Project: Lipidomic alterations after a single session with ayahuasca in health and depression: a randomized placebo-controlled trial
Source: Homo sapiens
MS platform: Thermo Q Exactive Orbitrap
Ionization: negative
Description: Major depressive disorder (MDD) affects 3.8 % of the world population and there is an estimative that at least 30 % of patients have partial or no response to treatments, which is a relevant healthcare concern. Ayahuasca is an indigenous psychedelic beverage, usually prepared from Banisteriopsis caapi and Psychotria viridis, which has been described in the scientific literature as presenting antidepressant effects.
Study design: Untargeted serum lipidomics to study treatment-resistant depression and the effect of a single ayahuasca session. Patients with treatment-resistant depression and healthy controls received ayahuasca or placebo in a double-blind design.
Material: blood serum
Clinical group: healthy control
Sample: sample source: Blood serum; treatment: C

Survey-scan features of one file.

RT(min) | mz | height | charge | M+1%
0.87 | 225.0242 | 6.5e4 | - | -
0.87 | 359.2078 | 6.5e4 | - | -
0.88 | 375.1788 | 2.6e5 | 1 | 31
0.88 | 221.1546 | 1.6e5 | - | -
0.88 | 316.9243 | 1.4e5 | - | -
0.88 | 125.9002 | 1.3e5 | - | -
0.88 | 263.0126 | 1.0e5 | - | -
0.88 | 378.1531 | 9.8e4 | - | -
0.88 | 176.9837 | 9.4e4 | - | -
0.88 | 269.1758 | 6.9e4 | - | -
0.88 | 337.9096 | 6.6e4 | - | -
0.88 | 249.1495 | 6.3e4 | - | -
0.88 | 167.0713 | 6.1e4 | - | -
0.89 | 236.1053 | 2.9e5 | - | -
0.89 | 358.9453 | 2.6e5 | - | -
0.89 | 141.0612 | 2.3e5 | - | -
0.89 | 291.0077 | 1.9e5 | - | -
0.89 | 194.9398 | 1.6e5 | - | -
0.89 | 256.9580 | 1.6e5 | - | -
0.89 | 181.0094 | 1.6e5 | - | -
0.89 | 397.9306 | 1.2e5 | - | -
0.89 | 345.0155 | 1.1e5 | - | -
0.89 | 329.2332 | 6.9e4 | - | -
0.89 | 516.8642 | 6.2e4 | - | -
0.89 | 220.1466 | 6.2e4 | - | -
0.91 | 239.1288 | 1.6e5 | - | -
0.91 | 500.9158 | 1.3e5 | - | -
0.91 | 174.0019 | 8.0e4 | - | -
0.91 | 300.0095 | 7.1e4 | - | -
0.91 | 398.9273 | 7.0e4 | - | -
0.91 | 358.8916 | 5.8e4 | - | -
0.92 | 255.9602 | 2.0e5 | - | -
0.92 | 396.8763 | 1.4e5 | - | -
0.92 | 332.8839 | 1.3e5 | - | -
0.92 | 145.0870 | 7.4e4 | - | -
0.92 | 178.0146 | 7.2e4 | - | -
0.92 | 139.0232 | 6.8e4 | - | -
0.92 | 116.9345 | 6.7e4 | - | -
0.93 | 418.9128 | 2.7e5 | - | -
0.93 | 146.9707 | 1.2e5 | - | -
